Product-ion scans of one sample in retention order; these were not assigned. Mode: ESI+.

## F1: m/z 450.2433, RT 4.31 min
```
  89.0599 / 23
  133.0831 / 15
  177.1146 / 14
  303.1055 / 17
  434.2561 / 18
  436.2654 / 17
  447.2311 / 53
  447.7341 / 30
  448.2321 / 22
  450.2433 / 999
```

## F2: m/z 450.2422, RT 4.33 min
```
  304.1922 / 56
  434.2522 / 52
  447.2332 / 69
  450.2425 / 999
```

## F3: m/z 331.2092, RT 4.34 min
```
  80.9470 / 33
  227.1207 / 51
  240.0902 / 37
  255.1124 / 224
  329.1909 / 71
  331.2077 / 999
```

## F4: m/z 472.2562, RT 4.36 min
```
  132.9861 / 13
  133.0858 / 12
  139.8872 / 13
  290.2112 / 51
  469.2434 / 38
  469.7389 / 33
  472.2561 / 999
```

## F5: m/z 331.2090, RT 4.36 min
```
  199.1216 / 54
  227.1155 / 78
  240.0935 / 60
  255.1112 / 183
  329.1926 / 253
  331.2084 / 999
```

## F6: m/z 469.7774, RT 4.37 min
```
  89.0617 / 943
  133.0846 / 999
  177.1136 / 747
  468.2576 / 728
```

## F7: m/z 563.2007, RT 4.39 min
```
  389.2349 / 45
  527.2283 / 170
  529.2239 / 30
  563.2004 / 999
```

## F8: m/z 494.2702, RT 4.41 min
```
  90.0620 / 15
  142.9376 / 15
  144.0753 / 17
  320.1288 / 49
  332.2225 / 28
  491.1552 / 83
  491.2672 / 45
  491.7610 / 20
  492.1588 / 24
  492.2825 / 53
  494.2693 / 999
```

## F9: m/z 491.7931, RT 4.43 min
```
  453.1840 / 130
  455.1928 / 51
  489.1619 / 999
  490.1664 / 303
  490.2724 / 44
```

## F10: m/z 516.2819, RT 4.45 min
```
  89.0575 / 16
  133.0852 / 22
  177.1110 / 13
  333.0652 / 18
  349.0278 / 10
  385.0685 / 13
  513.2709 / 31
  513.7770 / 30
  514.2741 / 10
  516.2831 / 999
```

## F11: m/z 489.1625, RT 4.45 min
```
  140.0688 / 44
  355.0462 / 44
  385.0513 / 60
  453.1881 / 72
  489.1621 / 999
```

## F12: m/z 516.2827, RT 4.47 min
```
  135.0007 / 59
  333.0609 / 50
  513.2678 / 50
  513.3248 / 58
  514.2734 / 62
  516.2822 / 999
```

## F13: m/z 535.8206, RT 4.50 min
```
  133.0840 / 999
  209.1167 / 523
```

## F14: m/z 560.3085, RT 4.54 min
```
  133.0846 / 21
  177.1098 / 19
  234.0444 / 22
  387.2151 / 36
  524.9411 / 17
  557.3111 / 20
  558.2977 / 17
  560.3071 / 999
```

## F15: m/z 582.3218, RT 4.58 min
```
  133.0814 / 45
  579.3208 / 38
  582.3226 / 999
```

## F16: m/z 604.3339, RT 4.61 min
```
  133.0860 / 31
  144.0765 / 26
  299.1390 / 30
  600.8035 / 22
  604.3329 / 999
```

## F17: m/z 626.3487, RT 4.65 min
```
  456.9944 / 51
  541.0105 / 70
  623.0333 / 999
  624.0330 / 224
  626.3514 / 510
```

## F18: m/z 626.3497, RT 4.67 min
```
  89.0587 / 45
  394.9707 / 59
  540.0092 / 44
  541.0096 / 150
  559.0293 / 55
  622.0248 / 65
  623.0322 / 999
  624.0314 / 281
  626.3458 / 159
```

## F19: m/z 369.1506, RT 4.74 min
```
  270.4735 / 85
  297.4859 / 113
  369.1529 / 999
```

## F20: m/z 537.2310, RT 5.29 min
```
  155.0338 / 54
  199.0203 / 86
  343.2235 / 95
  359.2551 / 999
  360.2578 / 202
  361.2328 / 213
  362.2367 / 90
  377.2665 / 48
  535.2875 / 127
```

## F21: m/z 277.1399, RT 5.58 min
```
  99.9877 / 41
  173.0494 / 163
  183.0376 / 51
  201.0456 / 999
  202.0480 / 115
  219.0569 / 438
  220.0597 / 58
  222.0956 / 40
  277.1393 / 159
```

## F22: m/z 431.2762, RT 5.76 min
```
  431.2765 / 999
```

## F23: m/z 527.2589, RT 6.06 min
```
  238.0038 / 44
  351.2292 / 87
  467.2392 / 64
  525.2772 / 109
  527.2579 / 999
```

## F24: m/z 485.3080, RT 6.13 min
```
  482.2790 / 44
  483.2928 / 169
  485.3071 / 999
```

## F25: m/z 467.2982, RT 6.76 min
```
  140.0638 / 42
  164.9258 / 46
  465.2811 / 172
  467.2983 / 999
```

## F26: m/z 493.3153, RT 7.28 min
```
  311.1931 / 45
  491.2974 / 73
  493.3140 / 999
```

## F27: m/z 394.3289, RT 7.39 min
```
  80.9467 / 49
  293.1765 / 55
  311.1874 / 70
  329.2036 / 55
  392.3054 / 53
  394.3292 / 999
```

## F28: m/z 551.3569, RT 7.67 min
```
  90.9751 / 39
  121.0981 / 40
  139.0049 / 39
  315.1894 / 53
  353.2687 / 42
  549.3823 / 36
  551.3547 / 999
```

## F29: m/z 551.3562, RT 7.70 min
```
  80.9457 / 36
  345.2345 / 91
  549.3411 / 37
  549.3749 / 66
  551.3535 / 999
```

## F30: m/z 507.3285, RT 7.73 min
```
  395.1682 / 52
  505.3015 / 58
  505.3421 / 66
  507.3303 / 999
```

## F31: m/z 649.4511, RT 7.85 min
```
  343.2176 / 44
  649.4490 / 999
```

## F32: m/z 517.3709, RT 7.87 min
```
  317.2068 / 17
  343.2219 / 49
  517.3710 / 999
```

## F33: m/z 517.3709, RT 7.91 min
```
  343.2167 / 65
  481.3081 / 35
  514.3702 / 33
  517.3717 / 999
```

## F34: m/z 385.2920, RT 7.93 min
```
  297.2776 / 102
  324.3198 / 90
  337.2009 / 49
  355.2176 / 71
  373.2184 / 37
  385.2922 / 999
```

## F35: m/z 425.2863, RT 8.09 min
```
  129.0541 / 61
  311.2901 / 58
  321.2124 / 94
  337.2028 / 73
  339.2193 / 164
  355.2096 / 79
  357.2292 / 167
  365.1916 / 154
  425.2873 / 999
```

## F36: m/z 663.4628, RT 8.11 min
```
  80.9483 / 44
  317.2057 / 43
  343.2204 / 128
  345.2365 / 62
  663.4633 / 999
```

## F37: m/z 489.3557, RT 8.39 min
```
  107.0847 / 57
  153.1244 / 64
  239.1728 / 55
  263.0450 / 429
  281.2478 / 40
  319.1080 / 533
  320.1144 / 175
  371.2507 / 38
  375.1699 / 468
  376.1770 / 133
  431.2333 / 73
  451.3043 / 76
  473.3662 / 39
  486.3346 / 43
  487.3543 / 289
  489.3541 / 999
```

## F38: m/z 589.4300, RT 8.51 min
```
  140.8998 / 34
  198.8606 / 47
  519.2613 / 36
  587.5481 / 517
  589.4288 / 999
```

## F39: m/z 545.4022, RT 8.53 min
```
  361.2300 / 22
  511.3388 / 34
  543.4008 / 38
  545.4013 / 999
```

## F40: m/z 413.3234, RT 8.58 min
```
  80.9461 / 30
  343.2238 / 74
  345.2369 / 115
  413.3235 / 999
```

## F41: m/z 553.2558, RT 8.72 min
```
  550.6299 / 999
  551.6302 / 464
  553.2536 / 765
```

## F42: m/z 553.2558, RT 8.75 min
```
  419.1819 / 53
  550.6284 / 999
  551.6299 / 560
  553.2543 / 665
```

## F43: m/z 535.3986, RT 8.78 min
```
  219.1351 / 119
  339.2500 / 999
  340.2547 / 316
  499.3505 / 74
  533.3269 / 79
  533.3781 / 88
  535.3999 / 243
```

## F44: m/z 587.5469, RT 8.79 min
```
  489.3135 / 43
  587.5500 / 999
```

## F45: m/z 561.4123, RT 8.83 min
```
  281.2961 / 89
  282.2789 / 143
  283.2831 / 80
  299.3072 / 72
  310.3107 / 329
  311.3146 / 77
  327.3337 / 62
  337.2344 / 134
  339.2504 / 89
  545.4274 / 50
  559.3480 / 52
  559.3943 / 262
  561.4119 / 999
```

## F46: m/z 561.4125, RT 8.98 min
```
  123.0423 / 14
  140.0677 / 23
  181.0807 / 10
  197.0780 / 17
  251.1263 / 10
  281.1720 / 17
  282.1721 / 11
  282.2795 / 78
  283.1852 / 46
  283.2794 / 11
  284.1891 / 10
  299.3038 / 19
  301.2112 / 75
  302.2146 / 55
  309.3253 / 20
  310.3109 / 85
  311.3132 / 18
  337.2318 / 33
  339.2489 / 88
  340.2536 / 9
  543.4010 / 22
  558.3813 / 15
  559.1335 / 27
  559.2622 / 15
  559.3172 / 14
  559.4105 / 157
  559.5169 / 23
  561.4111 / 999
```

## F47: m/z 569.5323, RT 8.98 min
```
  99.0620 / 39
  113.0763 / 44
  117.0735 / 26
  123.0397 / 29
  129.0723 / 24
  131.0861 / 26
  140.0702 / 32
  197.0751 / 26
  237.1037 / 30
  281.2994 / 24
  282.2787 / 83
  283.2817 / 41
  310.3114 / 65
  311.3095 / 84
  317.2472 / 49
  331.2993 / 32
  513.2907 / 39
  533.3185 / 27
  535.3330 / 243
  536.3315 / 57
  551.5174 / 101
  552.5203 / 34
  566.3721 / 28
  566.6342 / 60
  567.2834 / 25
  567.3683 / 64
  567.6287 / 50
  569.5334 / 999
```

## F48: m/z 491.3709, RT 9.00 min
```
  123.0407 / 62
  209.0746 / 65
  268.1399 / 138
  269.1468 / 80
  489.3491 / 93
  491.3724 / 999
```

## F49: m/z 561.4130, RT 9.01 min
```
  123.0436 / 53
  124.0446 / 40
  237.1081 / 43
  267.1146 / 51
  281.1715 / 106
  282.2779 / 234
  283.1846 / 85
  299.3094 / 103
  309.3280 / 72
  310.3101 / 245
  327.3358 / 89
  339.2491 / 212
  559.1281 / 896
  559.4037 / 402
  559.5158 / 63
  561.4110 / 999
```

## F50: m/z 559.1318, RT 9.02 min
```
  123.0405 / 41
  184.8887 / 57
  225.0644 / 48
  277.1415 / 65
  281.1730 / 117
  283.1857 / 39
  301.2060 / 40
  339.2495 / 140
  557.3788 / 107
  559.1296 / 999
```

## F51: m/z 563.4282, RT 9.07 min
```
  247.1651 / 110
  281.2936 / 43
  282.2792 / 156
  299.3035 / 46
  310.3085 / 174
  327.3357 / 47
  339.2504 / 999
  340.2540 / 187
  563.4286 / 292
```

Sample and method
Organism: Homo sapiens
Acquired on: maXis
Preparation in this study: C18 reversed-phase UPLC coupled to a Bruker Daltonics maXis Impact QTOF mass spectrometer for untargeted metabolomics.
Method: C18 RP-UPLC, Bruker maXis Impact
Dataset: ONR Fecal match - ONR Plasma match
MassIVE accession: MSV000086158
